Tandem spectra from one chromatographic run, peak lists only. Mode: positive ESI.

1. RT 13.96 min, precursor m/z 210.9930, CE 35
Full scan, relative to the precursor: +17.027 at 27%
strong (>30%): 43.0177 55.0540 57.0771 67.0540 81.0695 95.0851 99.1342 185.8813

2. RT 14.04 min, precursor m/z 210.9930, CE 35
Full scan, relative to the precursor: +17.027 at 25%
strong (>30%): 43.0177 55.0540 67.0539 81.0697 95.0852
medium (5-30%): 43.0541 44.9751

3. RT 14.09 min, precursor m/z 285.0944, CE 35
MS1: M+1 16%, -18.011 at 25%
strong (>30%): 253.0676 268.0921 285.0940
medium (5-30%): 53.8971 62.9996 119.9260 176.1894 257.0620 269.0624

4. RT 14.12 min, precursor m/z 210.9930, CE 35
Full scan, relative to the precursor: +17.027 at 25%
strong (>30%): 41.0562 43.0176 55.0540 57.0724 67.0540 80.0248 81.0697 83.8999 85.8637 95.0854 115.1323 128.0165 168.1540

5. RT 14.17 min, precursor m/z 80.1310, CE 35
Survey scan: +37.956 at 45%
strong (>30%): 44.0462 60.0743 62.0884
medium (5-30%): 77.8843

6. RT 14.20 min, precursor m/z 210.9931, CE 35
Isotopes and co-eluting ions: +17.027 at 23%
strong (>30%): 52.9646 55.0540 59.9279 67.0540 81.0696 95.0851 109.1009 195.0824

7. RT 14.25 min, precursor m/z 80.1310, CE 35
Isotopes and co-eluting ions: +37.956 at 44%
strong (>30%): 60.0743 62.0884
medium (5-30%): 44.0462 72.1024

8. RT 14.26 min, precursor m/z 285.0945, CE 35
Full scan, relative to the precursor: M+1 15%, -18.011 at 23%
strong (>30%): 253.0676 268.0915 285.0938
medium (5-30%): 73.0258 257.0622

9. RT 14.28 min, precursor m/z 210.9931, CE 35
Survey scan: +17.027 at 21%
strong (>30%): 41.0385 43.0177 55.0540 57.0696 67.0540 79.0541 81.0696 95.0852 98.0298 190.0184

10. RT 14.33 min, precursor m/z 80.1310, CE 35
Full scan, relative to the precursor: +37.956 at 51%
strong (>30%): 44.0462 60.0743 62.0884
medium (5-30%): 73.0188

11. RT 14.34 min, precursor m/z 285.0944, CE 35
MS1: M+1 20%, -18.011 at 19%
strong (>30%): 253.0670 257.0623 268.0910 285.0939
medium (5-30%): 63.9503 204.2480 229.0312 239.0517 241.0674

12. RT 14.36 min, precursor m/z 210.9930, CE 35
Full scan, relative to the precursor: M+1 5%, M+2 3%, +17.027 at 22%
strong (>30%): 43.0177 44.9574 45.9679 54.0620 55.0541 63.9431 67.0542 81.0696 95.0854 95.9765 96.1204 109.1008 133.1455

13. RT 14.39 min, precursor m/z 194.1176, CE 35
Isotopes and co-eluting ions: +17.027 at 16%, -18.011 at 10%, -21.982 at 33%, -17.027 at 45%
strong (>30%): 57.0661 58.0649 134.0598 151.0620 153.0455 194.1172

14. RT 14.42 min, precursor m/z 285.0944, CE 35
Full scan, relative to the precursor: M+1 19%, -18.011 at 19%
strong (>30%): 253.0674 268.0911 285.0938
medium (5-30%): 63.0669 84.9337 229.0329 257.0632

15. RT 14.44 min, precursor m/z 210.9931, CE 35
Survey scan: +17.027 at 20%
strong (>30%): 43.0177 55.0541 67.0539 69.0830 81.0696 95.0853 108.9921

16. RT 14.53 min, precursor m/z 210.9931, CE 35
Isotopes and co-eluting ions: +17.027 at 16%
strong (>30%): 43.0177 55.0540 67.0238 67.0540 81.0696 94.9330 95.0852 116.9740

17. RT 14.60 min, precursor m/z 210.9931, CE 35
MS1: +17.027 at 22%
strong (>30%): 43.0176 55.0540 60.0063 67.0540 81.0697 83.0853 91.0539 94.0007 95.0852 115.9993 151.8956

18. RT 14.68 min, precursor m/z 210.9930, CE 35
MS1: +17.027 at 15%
strong (>30%): 43.0177 55.0541 67.0541 69.0695 81.0696 85.0318 85.9006 93.0693 95.0851 109.0756 115.9033 133.0006 139.8556

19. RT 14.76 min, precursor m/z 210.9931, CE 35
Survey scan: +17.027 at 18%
strong (>30%): 43.0177 45.9299 55.0540 67.0539 81.0695 95.0851 109.1010 111.0807
medium (5-30%): 41.9102

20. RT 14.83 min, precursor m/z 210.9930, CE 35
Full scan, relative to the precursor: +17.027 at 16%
strong (>30%): 43.0177 55.0540 60.9933 67.0539 69.0696 81.0442 81.0696 95.0852 103.0388 129.9906 172.1924 199.9122

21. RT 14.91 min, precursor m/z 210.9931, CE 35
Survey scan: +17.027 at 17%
strong (>30%): 43.0177 55.0541 58.9013 63.8953 67.0540 69.0696 81.0695 83.0853 89.9031 93.0697 95.0851 109.1010 169.8513 171.1229

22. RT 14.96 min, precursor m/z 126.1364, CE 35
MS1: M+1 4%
strong (>30%): 41.0385 58.0730 61.0918 62.0884 69.0334 69.0444 70.0479 108.1042 110.0792

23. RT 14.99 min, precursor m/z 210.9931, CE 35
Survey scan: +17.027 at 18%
strong (>30%): 43.0177 52.9818 55.0540 67.0540 81.0696 90.1280 95.0853 101.9005 196.9538

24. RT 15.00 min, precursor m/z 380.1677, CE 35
strong (>30%): 56.9587 99.1141 113.0571 151.1653 218.7778 274.8788 277.1040 308.7598

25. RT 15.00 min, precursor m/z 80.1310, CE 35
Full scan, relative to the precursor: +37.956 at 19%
strong (>30%): 44.0462 62.0884
medium (5-30%): 46.9542 48.0614 60.0744

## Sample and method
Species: Homo sapiens
Instrument: Thermo Orbitrap Fusion Lumos Tribrid
Study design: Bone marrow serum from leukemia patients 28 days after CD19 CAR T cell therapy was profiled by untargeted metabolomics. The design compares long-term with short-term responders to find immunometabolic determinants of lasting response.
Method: HILIC positive
Treatment: CD19 CAR T cell therapy
Time: day 28 after CAR T infusion
Clinical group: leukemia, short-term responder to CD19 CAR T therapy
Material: bone marrow serum
Project: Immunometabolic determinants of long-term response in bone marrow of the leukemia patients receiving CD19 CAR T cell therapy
